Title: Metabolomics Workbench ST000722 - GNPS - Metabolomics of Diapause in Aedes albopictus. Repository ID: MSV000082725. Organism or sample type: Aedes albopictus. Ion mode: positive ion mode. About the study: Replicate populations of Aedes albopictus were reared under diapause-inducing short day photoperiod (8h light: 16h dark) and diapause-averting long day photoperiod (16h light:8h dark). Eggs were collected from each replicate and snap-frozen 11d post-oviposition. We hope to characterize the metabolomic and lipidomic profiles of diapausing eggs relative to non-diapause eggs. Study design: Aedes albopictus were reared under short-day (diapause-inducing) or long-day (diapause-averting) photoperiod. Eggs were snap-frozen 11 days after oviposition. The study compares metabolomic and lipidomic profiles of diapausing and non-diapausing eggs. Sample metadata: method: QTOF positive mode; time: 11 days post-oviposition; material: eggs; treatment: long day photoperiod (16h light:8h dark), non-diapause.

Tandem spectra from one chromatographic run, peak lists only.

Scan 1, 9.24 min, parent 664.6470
664.646	999
608.395	157
552.330	107
496.270	92
495.267	37
551.331	31
440.212	28
439.202	14
607.390	13
662.524	10
647.645	9
328.085	9
646.636	8
607.411	7
549.491	7
382.320	7
366.361	6
360.357	6
383.149	5

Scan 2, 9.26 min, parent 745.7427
745.739	999
604.537	409
519.439	373
88.114	237
491.413	193
709.721	82
727.623	45
573.493	40
547.476	40
603.521	36
727.726	31
727.748	24
184.071	24
88.077	24
741.615	19
640.616	18
743.378	18
545.472	17
741.594	17
727.649	16
237.224	16
727.701	15
417.370	13
311.258	13
545.446	13
605.535	12
537.447	11
728.744	11
727.571	11

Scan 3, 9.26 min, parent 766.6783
766.671	999
522.448	304
523.453	186
521.442	182
494.419	119
493.415	90
495.420	60
520.444	59
492.412	45
749.653	35
550.482	33
519.440	31
551.484	26
467.392	24
681.629	21
491.407	20
549.469	17
548.461	15
625.521	13
547.466	12
577.516	12
731.704	11
762.684	9
576.505	7
465.395	7
625.499	6
549.497	6
731.665	6
665.458	6
749.512	6
468.396	6
313.264	6
466.391	5
541.419	5
237.222	5
581.542	5

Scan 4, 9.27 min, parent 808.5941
551.494	999
550.491	865
791.787	609
549.482	443
737.752	172
755.758	138
773.776	125
548.474	115
791.675	86
719.744	61
535.430	56
547.476	55
88.113	46
521.456	37
577.516	35
523.458	31
537.443	30
522.456	29
184.074	29
536.439	18
773.663	17
313.274	15
806.143	14
534.417	14
749.513	11
625.536	11
575.517	10
806.021	10
723.689	10

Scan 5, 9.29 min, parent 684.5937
684.596	999
379.336	623
395.331	120
365.321	32
667.557	30
411.350	29
439.380	27
467.403	26
377.323	25
413.338	24
640.629	23
157.101	23
173.095	16
383.321	16
429.088	15
159.116	14
467.428	14
367.338	13
667.588	13
649.627	10
341.028	9
667.456	9
185.136	8
339.295	7
495.434	7
667.619	6

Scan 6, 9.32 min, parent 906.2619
906.261	999
429.090	208
355.071	136
341.018	57
281.051	45
221.084	41
503.108	19
889.235	16
295.103	14
415.039	14
267.000	10
207.033	10
577.129	8
651.149	8
400.988	8
369.121	7
489.056	7
147.066	6

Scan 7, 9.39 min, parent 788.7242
547.471	999
517.424	625
545.456	480
573.487	340
771.651	222
491.410	215
311.258	208
519.442	121
207.174	83
189.164	82
237.222	61
753.642	53
493.426	50
571.473	45
786.165	44
337.275	42
123.117	26
283.227	26
489.395	25
121.102	22
135.117	22
219.211	21
549.003	19
133.101	15
543.439	15
263.238	15
149.133	13
163.148	12
209.190	12
365.269	12
81.071	11
191.179	11
443.388	10

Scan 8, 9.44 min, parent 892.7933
892.788	999
857.761	511
575.503	335
601.519	320
577.517	288
603.534	125
875.765	109
573.489	74
593.505	56
576.510	51
619.525	50
592.502	47
605.550	46
839.750	44
621.538	38
579.524	31
591.495	28
578.520	27
620.533	23
618.513	23
604.537	22
547.471	21
874.784	17
827.656	13
263.236	12
339.293	11
313.273	9
617.516	8
810.608	8
621.418	7
121.065	6
527.485	6
593.375	6
589.505	6
574.491	5

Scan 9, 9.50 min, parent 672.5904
672.589	999
365.320	869
381.315	181
655.561	80
399.324	43
159.116	35
173.096	27
157.101	26
175.109	25
363.309	18
637.437	17
621.564	15
325.281	14
353.309	14
171.116	13
269.189	11
382.324	11
207.210	11
211.147	10
637.559	10
191.108	10
394.294	9
670.471	9

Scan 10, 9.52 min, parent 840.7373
569.456	999
547.473	713
823.683	704
599.503	702
543.441	584
597.489	512
545.457	359
519.441	326
573.488	224
571.471	133
311.259	118
805.669	91
337.274	82
259.204	82
241.194	46
541.427	45
601.519	44
838.018	41
161.131	30
287.237	29
261.220	27
237.221	26
283.227	25
263.236	22
189.163	20
175.147	20
335.257	18
135.116	18
269.224	18
121.101	17
133.100	14
207.173	14
243.210	14
149.131	13

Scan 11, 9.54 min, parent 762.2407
184.073	999
519.443	838
521.459	311
491.411	275
547.467	188
577.520	135
549.485	86
311.255	63
489.395	58
185.077	50
283.228	48
549.510	48
727.653	39

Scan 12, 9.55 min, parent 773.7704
519.442	999
547.473	698
773.777	254
737.758	221
755.768	165
755.656	159
573.490	71
311.257	63
445.406	46
237.221	32
521.446	23
184.072	20
517.427	19

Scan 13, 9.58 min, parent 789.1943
547.477	999
519.443	437
548.473	376
517.427	372
184.074	329
545.457	271
549.489	240
518.430	215
604.538	149
550.495	138
546.459	131
521.460	110
576.510	103
311.260	89
515.413	87
575.510	80
489.399	64
516.416	57
491.405	53
772.667	48
522.458	46
753.766	45
493.433	42
603.526	41
520.434	40
604.512	38
772.642	35
237.225	34
735.744	32
752.754	32
574.495	31
575.539	30
339.285	30
573.485	30
754.669	30
731.537	29

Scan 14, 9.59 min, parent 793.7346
521.448	999
549.479	986
550.482	875
522.451	808
520.445	618
548.477	543
519.442	160
776.678	138
547.473	125
576.499	78
575.495	60
494.424	58
312.262	54
495.433	49
493.419	44
313.264	41
311.259	34
496.436	33
791.174	31
578.513	28
577.508	26
574.493	25
238.225	25
492.414	23
237.220	21
758.665	17
209.190	13
135.116	12
239.228	12
210.193	12
314.268	12
121.101	11

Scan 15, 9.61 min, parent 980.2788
980.283	999
429.090	125
503.109	104
355.071	80
281.051	77
341.019	39
221.085	32
415.038	21
963.257	20
295.105	14
207.032	11
369.122	9
147.065	7
977.154	7

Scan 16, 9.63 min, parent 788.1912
184.073	999
547.470	916
603.535	664
517.429	425
545.455	224
549.477	104
573.487	82
519.430	79
451.348	73
771.661	69
519.451	66
770.790	60
521.451	57
515.404	56
489.392	52
770.754	45
517.459	44
751.783	41
771.603	40
769.769	40

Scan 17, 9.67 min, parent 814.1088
543.439	999
573.489	975
493.429	611
571.479	606
549.500	537
519.443	362
795.808	334
547.464	322
549.475	316
541.431	289
507.438	279
517.419	276
423.314	252
535.472	249
184.069	240
517.445	218
547.485	195
495.433	192
672.679	168
797.643	167
495.454	162
577.528	162
575.538	162
796.721	160
541.413	151
599.502	139
797.715	137
515.408	128
311.251	121
575.504	116
778.764	113
121.068	110
287.230	110
205.166	97
779.625	90
779.650	90

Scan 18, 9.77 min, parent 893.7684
548.476	999
622.491	809
547.472	693
574.491	534
876.719	527
621.486	360
573.488	330
311.251	161
596.474	137
620.528	122
572.473	117
312.247	90
571.471	65
595.474	61
578.521	58
598.493	54
890.888	52
858.710	48
619.531	48
293.227	46
592.497	42
576.502	41
594.463	38
285.220	35
237.221	34
201.164	31
597.490	29
594.511	29
267.211	29
575.508	26
294.232	26
337.275	25
577.523	25
650.524	23
620.476	22
593.457	20

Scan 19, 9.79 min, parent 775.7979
521.458	999
775.789	420
547.474	367
549.485	327
757.780	284
519.442	264
739.772	206
575.502	178
493.429	155
757.669	70
721.748	56
758.785	24
311.260	23
285.245	20
501.462	18
491.426	18
313.273	16
519.799	16
121.102	16
184.077	15
95.086	13
757.720	13
237.221	13
109.101	12
123.116	12
773.187	12

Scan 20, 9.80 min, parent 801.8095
547.473	999
801.801	272
783.794	257
765.783	252
783.686	69
311.256	33
747.777	32
237.220	24
784.793	22
545.455	21
473.428	20
575.505	19
797.671	19
549.492	18
799.133	16
219.212	13

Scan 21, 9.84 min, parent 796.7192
796.720	999
523.456	204
552.495	175
522.453	160
524.465	160
551.493	137
553.500	109
525.470	98
521.450	92
550.487	80
549.481	38
520.447	38
579.519	30
578.513	28
496.436	26
497.435	17
495.435	17
577.504	16
779.685	14
548.479	10
778.768	8
494.427	7
519.444	5
498.454	5

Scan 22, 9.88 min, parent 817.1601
575.511	999
547.474	741
573.488	452
545.455	340
576.511	321
519.444	285
546.447	156
517.420	122
763.765	121
313.275	119
781.763	110
518.428	108
543.455	106
311.256	102
549.480	93
184.075	90
545.485	77
574.490	76
549.506	74
577.528	74
339.299	69
601.523	68
801.717	67
521.467	63
799.815	56
233.179	55
546.468	51
577.509	48
576.488	48
550.507	47
798.758	45
189.167	44
799.672	43
337.270	35
798.808	34
799.650	34

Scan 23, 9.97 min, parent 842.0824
571.470	999
521.457	899
825.670	524
569.468	511
601.541	447
547.477	401
523.473	392
575.488	360
313.269	341
599.493	341
521.485	318
603.508	316
825.703	308
543.438	300
579.537	258
203.187	214
577.510	206
549.493	201
700.691	170
601.496	158
599.507	157
599.530	157
269.219	141
237.223	132
392.846	127
824.675	123
361.267	122
287.237	109
261.217	104
573.491	103
568.496	102
567.490	102
548.438	100
547.443	100
545.460	100
806.767	91

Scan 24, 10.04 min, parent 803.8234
549.488	999
547.472	515
803.815	410
785.810	366
767.795	312
521.457	69
749.790	69
575.506	66
785.703	41
786.810	30
577.513	25
237.221	21
313.275	18
523.475	17
473.438	16
311.255	12
551.511	11

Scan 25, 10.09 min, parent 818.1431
547.472	999
575.504	261
519.445	116
577.514	54
521.458	34
549.489	32
545.463	28
783.812	28
801.709	26
545.445	26
549.460	21
551.499	21
782.787	20
577.541	18
237.224	14
573.505	13
783.761	12
207.171	11

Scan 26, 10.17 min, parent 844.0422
573.489	999
547.469	320
601.521	194
827.719	192
547.490	155
572.475	131
575.507	120
603.540	91
571.461	87
808.790	77
825.828	72
545.471	68
602.514	61
545.445	61
826.729	54
826.828	54
825.807	54
807.799	50
561.570	44
548.457	44
829.767	42
184.073	42
599.508	36
237.223	35
521.462	33
549.488	29
549.512	29
790.803	29
809.722	28
574.475	26
561.476	25
551.508	24
807.745	24
377.373	21
827.745	21
603.509	20

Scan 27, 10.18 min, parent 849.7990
577.511	999
578.514	868
576.505	828
549.481	583
550.485	547
575.498	483
548.477	350
551.495	280
605.543	260
606.546	256
552.499	220
832.742	217
574.492	201
604.538	139
547.472	91
573.488	39
847.057	35
603.532	35
814.729	28
579.528	28
340.293	25
580.530	23
341.297	19
339.289	17
553.510	16
238.226	15
265.251	14
237.221	13
266.256	12
312.262	12
313.270	11
554.516	11
263.236	11
264.241	10

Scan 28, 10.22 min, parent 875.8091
576.503	999
575.497	851
578.518	793
577.513	774
858.760	735
602.521	728
603.527	644
604.531	594
574.492	450
601.515	415
579.526	165
600.506	141
573.487	134
580.528	128
840.742	102
872.992	54
606.548	44
605.543	43
263.236	34
264.240	30
857.753	26
599.507	24
265.249	24
339.287	21
340.292	21
262.225	18
313.271	17
59.063	17
551.494	17
266.256	15
261.223	15
341.298	14
550.492	13

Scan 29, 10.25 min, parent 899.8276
600.506	999
882.763	875
602.521	845
599.503	691
601.519	545
604.538	534
603.535	293
628.539	162
576.507	155
864.755	134
626.522	98
575.504	95
627.534	76
261.221	69
339.290	66
896.921	55
550.490	53
625.519	43
549.483	43
598.488	41
340.294	40
263.237	37
578.523	37
265.252	32
262.225	30
337.273	24
243.210	24
577.516	24
597.488	18
526.469	16
264.240	16
289.252	16
881.761	15
317.246	14
266.256	14
245.225	13

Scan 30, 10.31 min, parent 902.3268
902.329	999
597.865	510
579.525	505
602.513	386
578.515	312
580.537	299
613.888	232
884.785	153
580.512	126
601.521	126
604.537	125
603.527	119
613.915	109
884.745	104
627.511	103
600.505	100
885.788	98
577.508	94
628.514	73
601.496	71
581.528	70
627.544	70
628.545	67
287.238	66
340.287	62
885.755	50
288.239	50
313.276	47
600.527	40
596.876	40
339.290	37
71.060	35
270.225	35
341.301	34
289.245	31
596.853	31

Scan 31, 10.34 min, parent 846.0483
575.504	999
547.474	475
574.492	401
573.482	283
549.484	126
548.481	92
828.696	68
603.531	66
547.503	61
549.513	54
758.597	51
829.731	36
758.553	35
548.460	32
602.529	31
603.509	26
576.510	24
550.480	24
604.532	22
601.499	22
573.523	18
237.222	17
759.592	17
577.512	15
551.494	14
339.283	14
499.440	14
844.027	13
546.446	11
546.469	11

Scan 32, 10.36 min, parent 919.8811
88.113	999
614.895	326
613.892	140
89.116	111
615.901	107
916.917	30
577.521	17

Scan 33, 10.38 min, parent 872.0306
573.492	999
601.518	992
575.506	976
551.501	600
599.509	541
574.492	285
855.735	279
600.503	257
550.487	191
549.478	187
854.753	132
854.724	106
184.072	104
577.495	103
836.814	103
572.486	102
313.273	101
598.475	94
784.582	85
265.245	83
550.508	80
602.523	72
572.458	72
269.225	69
853.872	69
576.491	66
121.100	63
598.501	61
203.180	59
387.404	58
603.541	51
597.505	51
589.517	43

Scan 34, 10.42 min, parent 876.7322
577.509	999
576.505	977
603.527	700
605.541	684
604.537	646
575.501	591
602.522	538
578.521	534
579.524	526
859.766	352
601.519	175
574.491	164
873.991	55
841.755	51
573.487	50
265.251	37
266.256	27
340.293	26
263.237	20
339.289	20
264.239	20
858.765	14
237.221	14
313.273	13
607.557	12
341.300	11
247.240	10
135.116	10
633.571	10
314.277	10

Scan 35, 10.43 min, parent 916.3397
916.341	999
611.880	660
612.887	619
613.893	283
610.875	83
614.896	36
913.418	12

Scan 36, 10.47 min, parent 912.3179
912.317	999
608.858	223
609.866	188
607.857	177
610.874	129
591.536	125
611.879	87
612.887	61
895.771	27
613.891	26
625.520	21
613.520	19
606.847	13
287.238	11
203.176	7
641.556	7
269.226	7
605.549	6
611.511	6

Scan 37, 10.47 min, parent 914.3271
914.330	999
610.873	291
609.867	254
611.880	218
612.885	121
613.893	48
617.553	19
608.862	18
615.537	15
601.524	15
592.538	13
897.797	11
599.506	6
614.888	5

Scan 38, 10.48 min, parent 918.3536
918.354	999
613.892	860
614.898	119
612.886	111

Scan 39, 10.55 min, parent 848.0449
576.507	999
575.503	843
548.478	425
577.519	299
549.486	294
547.473	243
574.492	140
550.495	96
830.733	59
573.492	58
604.545	32
551.500	23
831.756	21
237.223	17
265.254	17
603.557	16
339.300	13
184.070	12

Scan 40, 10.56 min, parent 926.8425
605.552	999
625.520	255
627.535	237
909.792	233
287.237	101
269.226	60
341.305	49
339.290	47
597.489	46
655.569	44
203.179	42
603.536	22
923.864	17
891.777	17
369.339	12
653.548	12
